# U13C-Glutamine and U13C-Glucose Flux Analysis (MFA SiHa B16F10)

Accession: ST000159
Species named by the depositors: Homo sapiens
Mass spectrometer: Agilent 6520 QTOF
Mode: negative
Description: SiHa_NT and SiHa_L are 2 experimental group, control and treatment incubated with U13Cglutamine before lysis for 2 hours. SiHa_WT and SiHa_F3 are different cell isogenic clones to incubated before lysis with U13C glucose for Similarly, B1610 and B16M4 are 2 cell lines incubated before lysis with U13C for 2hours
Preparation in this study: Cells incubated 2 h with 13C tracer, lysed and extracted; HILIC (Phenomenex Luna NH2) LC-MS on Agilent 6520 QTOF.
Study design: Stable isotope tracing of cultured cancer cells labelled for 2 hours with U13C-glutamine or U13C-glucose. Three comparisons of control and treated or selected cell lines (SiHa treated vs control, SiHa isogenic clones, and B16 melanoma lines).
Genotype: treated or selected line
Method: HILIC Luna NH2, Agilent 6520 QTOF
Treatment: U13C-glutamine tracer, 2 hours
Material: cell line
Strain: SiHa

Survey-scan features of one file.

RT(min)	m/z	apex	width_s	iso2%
19.98	252.870	1.0e3	25	-
19.99	273.013	1.1e3	10	-
20.01	459.310	1.1e3	40	-
20.03	344.029	1.1e3	6	-
20.04	311.095	1.7e3	10	-
20.04	254.957	1.2e3	42	-
20.04	550.770	1.1e3	11	-
20.04	491.802	1.1e3	51	-
20.06	254.903	1.4e3	15	-
20.06	249.020	1.3e3	13	-
20.06	275.106	1.3e3	56	-
20.08	308.076	3.1e3	70	-
20.08	195.907	2.5e3	86	-
20.08	594.777	2.1e3	65	-
20.08	272.090	2.0e3	81	-
20.08	177.034	1.4e3	33	-
20.08	612.785	1.3e3	44	-
20.08	358.879	9.8e2	20	-
20.08	492.796	9.6e2	44	-
20.09	371.868	3.1e3	84	-
20.09	353.858	2.7e3	73	-
20.09	322.047	1.0e3	17	-
20.09	373.862	1.0e3	46	-
20.11	270.931	3.3e3	12	-
20.11	312.985	1.9e3	56	-
20.11	432.833	1.5e3	74	-
20.11	557.887	1.2e3	21	-
20.11	423.993	1.1e3	11	-
20.11	595.800	1.0e3	14	-
20.13	186.974	2.8e3	159	-
20.13	436.971	2.3e3	82	-
20.13	188.903	2.1e3	31	-
20.13	348.856	1.5e3	27	-
20.13	317.890	1.1e3	14	-
20.13	271.094	1.1e3	14	-
20.14	311.092	1.8e3	16	-
20.14	408.820	1.1e3	15	-
20.14	408.874	1.0e3	10	-
20.16	490.801	2.6e3	87	-
20.16	447.999	1.2e3	5	-
20.16	382.549	1.2e3	27	-
20.16	554.816	1.1e3	54	-
20.16	535.085	1.0e3	7	-
20.18	503.961	2.8e3	13	-
20.18	410.564	1.3e3	25	-
20.19	541.931	2.2e3	16	-
20.19	276.878	1.7e3	49	-
20.19	439.957	1.3e3	22	-
20.19	478.838	1.3e3	25	-
20.19	459.830	9.6e2	15	-
20.21	270.933	2.9e3	11	-
20.21	176.896	2.6e3	76	-
20.21	449.105	2.4e3	18	-
20.21	273.881	1.7e3	26	-
20.21	693.726	1.4e3	23	-
20.21	296.885	1.1e3	44	-
20.21	233.062	1.1e3	29	-
20.21	871.303	1.0e3	15	-
20.23	415.874	3.4e3	41	-
20.23	416.872	2.7e3	37	-
20.23	475.305	1.2e3	43	-
20.23	319.888	1.1e3	34	-
20.23	514.948	1.1e3	37	-
20.24	372.866	2.9e3	67	-
20.24	285.096	1.4e3	31	-
20.24	330.998	1.0e3	8	-
20.24	699.798	1.0e3	10	-
20.24	314.891	1.0e3	15	-
20.26	338.984	2.2e3	16	-
20.26	260.919	2.1e3	80	-
20.26	553.817	1.6e3	46	-
20.26	372.962	1.2e3	15	-
20.26	639.787	1.1e3	15	-
20.28	350.859	1.9e3	34	-
20.28	403.556	1.7e3	20	-
20.28	638.900	1.4e3	6	-
20.28	275.104	1.3e3	27	-
20.29	323.028	2.6e3	23	-
20.29	523.928	2.1e3	25	-
20.29	541.942	1.8e3	14	-
20.29	525.925	1.8e3	15	-
20.29	526.926	1.5e3	28	-
20.29	295.889	1.5e3	39	-
20.29	448.995	1.0e3	6	-
20.29	516.826	9.6e2	9	-
20.31	564.913	2.1e3	19	-
20.31	582.888	1.5e3	7	-
20.31	356.854	1.1e3	11	-
20.31	512.934	1.1e3	9	-
20.31	235.111	9.7e2	55	-
20.31	330.991	9.7e2	7	-
20.33	637.787	1.1e3	23	-
20.34	596.825	2.8e3	45	-
20.34	406.005	1.9e3	27	-
20.34	639.782	1.4e3	8	-
20.34	230.860	1.4e3	16	-
20.34	524.438	1.2e3	19	-
20.34	598.824	9.9e2	35	-
20.34	734.770	9.8e2	7	-
20.36	384.984	2.3e3	18	-
20.36	176.931	2.1e3	12	-
20.36	621.906	1.2e3	24	-
20.36	493.949	1.1e3	8	-
20.36	701.806	1.0e3	11	-
20.36	276.921	9.8e2	8	-
20.38	566.945	2.0e3	10	-
20.38	264.008	1.9e3	41	-
20.38	620.895	1.7e3	18	-
20.38	638.909	1.6e3	24	-
20.38	560.930	1.3e3	25	-
20.38	330.989	1.2e3	12	-
20.39	252.923	1.9e3	32	-
20.39	273.885	1.4e3	14	-
20.39	236.911	1.2e3	26	-
20.39	759.777	1.2e3	26	-
20.39	739.888	1.1e3	14	-
20.41	259.921	2.9e3	80	-
20.41	505.459	1.8e3	22	-
20.41	561.836	1.1e3	10	-
20.43	499.843	3.2e3	33	-
20.43	134.047	2.7e3	23	-
20.43	275.882	1.9e3	29	-
20.43	561.849	1.2e3	10	-
20.43	134.971	1.1e3	17	-
20.44	78.960	2.5e3	24	-
20.44	276.880	1.9e3	15	-
20.44	604.817	1.6e3	36	-
20.44	623.826	1.6e3	42	-
20.44	317.893	1.3e3	25	-
20.44	392.903	1.3e3	26	-
20.44	271.096	1.3e3	13	-
20.44	538.945	1.3e3	24	-
20.44	597.822	1.1e3	25	-
20.44	663.912	1.0e3	10	-
20.46	413.863	2.7e3	13	-
20.46	444.954	1.7e3	28	-
20.46	192.949	1.5e3	12	-
20.46	701.801	1.1e3	26	-
20.48	354.856	3.1e3	47	31
20.48	682.793	2.6e3	37	-
20.48	276.930	1.3e3	12	-
20.48	554.932	1.2e3	23	-
20.48	645.920	9.8e2	19	-
20.48	478.835	9.8e2	9	-
20.49	408.011	3.2e3	18	-
20.49	463.977	2.5e3	30	-
20.49	502.838	2.0e3	31	-
20.49	558.869	2.0e3	12	-
20.49	253.021	1.9e3	125	-
20.49	639.786	1.5e3	17	-
20.49	562.869	1.2e3	9	-
20.49	584.951	1.1e3	9	-
20.49	350.458	9.8e2	19	-
20.51	528.972	3.3e3	31	-
20.51	1186.148	2.9e3	4	-
20.51	643.928	2.6e3	27	-
20.51	263.476	2.1e3	24	-
20.51	1078.121	1.8e3	4	-
20.51	428.025	1.6e3	17	-
20.51	285.046	1.4e3	35	-
20.51	434.970	1.3e3	39	-
20.51	595.815	1.1e3	21	-
20.51	230.857	1.1e3	5	-
20.51	372.966	1.1e3	19	-
20.51	681.875	9.9e2	20	-
20.51	662.926	9.9e2	15	-
20.53	255.233	2.8e3	4	-
20.53	1024.008	2.1e3	4	-
20.53	1133.984	1.8e3	4	-
20.53	546.942	1.6e3	23	-
20.53	717.907	1.6e3	20	-
20.53	362.903	1.1e3	40	-
20.54	516.971	2.5e3	20	-
20.54	356.994	1.7e3	35	-
20.54	699.886	1.4e3	19	-
20.54	348.852	1.1e3	7	-
20.54	311.090	1.0e3	13	-
20.54	283.265	9.8e2	7	-
20.56	587.942	3.1e3	22	-
20.56	176.928	2.2e3	6	-
20.56	176.044	1.9e3	8	-
20.56	431.835	1.5e3	64	-
20.56	312.981	1.4e3	7	-
20.56	761.764	1.3e3	26	-
20.56	449.000	1.3e3	18	-
20.56	561.831	1.2e3	16	-
20.56	739.888	1.2e3	10	-
20.56	508.996	1.2e3	21	-
20.56	254.954	1.1e3	8	-
20.56	235.922	9.7e2	7	-
20.58	661.931	3.1e3	24	-
20.58	621.828	1.9e3	28	-
20.58	567.942	1.7e3	21	-
20.58	195.037	1.7e3	9	-
20.58	535.953	1.4e3	24	-
20.58	529.981	1.2e3	19	-
20.58	624.825	1.1e3	46	-
20.58	625.923	1.1e3	12	-
20.58	755.864	1.0e3	21	-
20.58	562.848	1.0e3	10	-
20.59	196.910	3.5e3	5	-
20.59	658.799	1.4e3	24	-
20.59	529.970	1.2e3	15	-
20.61	259.928	2.9e3	8	-
20.61	408.016	2.6e3	8	-
20.63	311.906	3.5e3	5	-
20.63	371.877	3.2e3	9	-
20.63	260.925	2.2e3	6	-
20.63	330.906	1.9e3	5	-
20.63	374.857	1.5e3	13	-
20.63	254.907	1.5e3	7	-
20.63	177.039	1.4e3	7	-
20.63	432.834	1.3e3	12	-
20.63	275.110	1.0e3	15	-
20.63	484.888	1.0e3	11	-
20.64	416.876	2.9e3	4	-
20.64	271.885	1.2e3	7	-
20.64	559.812	1.1e3	18	-
20.64	196.999	9.7e2	5	-
20.64	545.846	9.6e2	12	-
20.66	621.833	2.0e3	16	-
20.66	150.947	1.6e3	10	-
20.66	683.796	1.6e3	21	-
20.66	428.034	1.5e3	9	-
20.66	491.805	1.3e3	5	-
20.66	188.907	1.3e3	4	-
20.68	499.849	3.4e3	11	-
20.68	549.954	2.1e3	10	-
20.68	683.804	1.6e3	9	-
20.68	285.107	1.0e3	8	-
20.69	372.872	3.1e3	11	-
20.69	587.948	2.3e3	9	-
20.69	59.022	1.8e3	6	-
20.69	275.892	1.6e3	6	-
20.69	761.774	1.4e3	5	-
20.69	734.779	1.1e3	12	-
20.71	638.786	3.5e3	42	-
20.71	196.916	3.0e3	5	-
20.71	114.935	2.5e3	5	-
20.71	502.844	1.9e3	13	-
20.71	699.805	1.5e3	15	-
20.71	308.848	1.4e3	4	-
20.71	311.478	1.1e3	5	-
20.71	461.301	1.1e3	6	-
20.71	192.079	1.0e3	7	-
20.71	567.954	9.7e2	5	-
20.73	455.838	3.1e3	45	-
20.73	308.085	2.3e3	6	-
20.73	138.946	2.3e3	5	-
20.73	560.816	2.1e3	11	-
20.73	357.000	1.9e3	13	-
20.73	431.844	1.8e3	5	-
20.73	276.890	1.7e3	6	-
20.73	612.794	1.6e3	9	-
20.73	432.840	1.6e3	7	-
20.73	285.059	1.5e3	4	-
20.73	94.987	1.4e3	12	-
20.73	264.016	1.4e3	7	-
20.73	434.976	1.4e3	11	-
20.73	188.913	1.3e3	4	-
20.73	640.788	1.2e3	31	-
20.73	438.898	1.1e3	9	-
20.73	276.935	1.1e3	10	-
20.73	211.925	1.0e3	4	-
20.73	459.834	1.0e3	22	-
20.73	331.003	9.7e2	7	-
20.74	416.882	3.1e3	5	-
20.74	442.878	2.7e3	7	-
20.74	379.919	1.9e3	9	-
20.74	433.301	1.8e3	12	-
20.74	317.903	1.4e3	10	-
20.74	597.829	1.3e3	13	-
20.74	521.853	1.3e3	13	-
20.74	381.918	1.2e3	5	-
20.74	314.904	1.2e3	5	-
20.74	551.821	1.1e3	18	-
20.74	491.810	1.1e3	4	-
20.74	134.982	1.1e3	4	-
20.74	355.864	9.7e2	6	-
20.76	458.837	3.3e3	13	-
20.76	594.784	2.3e3	7	-
20.76	374.864	1.7e3	6	-
20.76	400.869	1.7e3	10	-
20.76	150.951	1.4e3	5	-
20.76	553.827	1.2e3	13	-
20.76	759.782	1.2e3	12	-
20.78	533.814	2.9e3	57	-
20.78	390.815	1.1e3	18	-
20.79	195.033	2.2e3	81	-
20.79	661.930	1.2e3	6	-
20.79	408.009	1.0e3	7	-
20.79	196.996	9.9e2	11	-
20.83	312.985	1.5e3	11	-
20.83	319.890	1.4e3	6	-
20.83	208.071	1.3e3	54	-
20.84	114.927	3.2e3	61	-
20.84	346.055	1.9e3	9	-
20.84	150.940	1.7e3	7	-
20.84	271.884	1.6e3	7	-
20.84	448.990	1.2e3	12	-
20.86	248.870	1.9e3	47	-
20.86	432.263	1.1e3	80	-
20.88	999.925	1.4e3	9	-
20.88	340.895	1.4e3	20	-
20.89	308.076	2.5e3	98	-
20.89	416.270	1.5e3	95	-
20.89	134.937	9.6e2	8	-
20.91	270.931	2.5e3	38	-
20.91	348.856	1.7e3	9	-
20.91	880.022	1.3e3	32	-
20.91	193.056	1.1e3	18	-
20.93	408.827	1.4e3	12	-
20.93	551.816	1.2e3	9	-
20.93	701.791	9.7e2	8	-
20.94	212.912	3.2e3	101	-
20.94	188.903	1.5e3	45	-
20.94	373.863	1.2e3	39	-
20.96	176.895	2.3e3	46	-
20.96	308.837	1.5e3	34	-
20.96	271.881	1.5e3	22	-
20.96	368.805	1.2e3	57	-
20.96	271.094	1.1e3	11	-
20.96	230.860	1.1e3	41	-
20.98	368.807	1.0e3	21	-
20.99	196.991	1.1e3	11	-
21.01	432.831	1.9e3	85	-
21.01	449.290	1.8e3	104	-
21.01	700.792	1.2e3	13	-
21.01	265.004	1.0e3	22	-
21.03	195.908	2.8e3	71	-
21.03	433.294	2.0e3	83	-
21.03	319.886	1.5e3	21	-
21.03	550.766	1.3e3	37	-
21.03	296.883	1.1e3	37	-
21.04	94.982	1.9e3	38	-
21.04	348.861	1.6e3	19	-
21.04	311.093	1.5e3	66	-
21.04	452.828	1.2e3	40	-
21.04	475.303	1.1e3	64	-
21.04	332.865	1.1e3	13	-
21.06	272.090	1.7e3	27	-
21.06	273.881	1.4e3	5	-
21.06	999.915	1.2e3	13	-
21.06	344.033	1.1e3	24	-
21.08	264.008	1.6e3	50	-
21.08	492.798	1.6e3	30	-
21.08	198.954	1.3e3	38	-
21.08	216.913	1.2e3	16	-
21.08	275.109	1.2e3	15	-
21.08	761.766	1.1e3	20	-
21.09	356.848	1.3e3	79	-
21.09	358.880	1.3e3	21	-
21.09	288.910	1.1e3	19	-
21.11	176.927	2.2e3	46	-
21.11	276.880	1.8e3	21	-
21.11	317.892	1.5e3	33	-
21.13	332.875	1.2e3	16	-
21.13	417.875	9.8e2	31	-
21.14	436.970	2.3e3	167	-
21.14	208.935	2.0e3	69	-
21.14	211.915	1.3e3	85	-
21.14	514.949	1.2e3	43	-
21.18	374.858	2.1e3	25	-
21.19	286.912	2.1e3	86	-
21.19	254.957	1.3e3	31	-
21.19	177.037	1.3e3	31	-
21.19	193.904	1.1e3	32	-
21.21	486.672	1.4e3	20	-
21.21	544.850	1.2e3	7	-
21.21	551.812	1.2e3	20	-
21.23	253.021	2.1e3	79	-
21.23	312.986	1.9e3	31	-
21.23	806.988	1.3e3	57	-
21.23	175.955	1.2e3	18	-
21.23	293.044	1.0e3	17	-
21.24	116.928	2.0e3	43	-
21.24	597.820	1.4e3	29	-
21.26	116.963	3.1e3	171	-
21.26	330.899	2.3e3	131	-
21.26	276.877	1.9e3	15	-
21.26	356.995	1.8e3	66	-
21.26	516.823	1.2e3	6	-
21.26	604.810	1.1e3	30	-
21.28	340.895	1.7e3	14	-
21.28	716.758	1.2e3	27	-
21.29	276.882	1.4e3	10	-
21.29	350.907	1.3e3	17	-
21.29	248.973	1.2e3	42	-
21.29	593.779	1.2e3	110	-
21.29	408.830	1.1e3	15	-
21.29	459.307	1.1e3	20	-
21.31	350.859	1.9e3	35	-
21.31	150.943	1.5e3	60	-
21.31	196.996	1.2e3	10	-
21.33	595.797	1.6e3	17	-
21.34	308.074	2.0e3	8	-
21.34	193.053	1.2e3	19	-
21.34	484.878	1.0e3	43	-
21.34	461.287	9.8e2	10	-
21.36	348.861	1.5e3	12	-
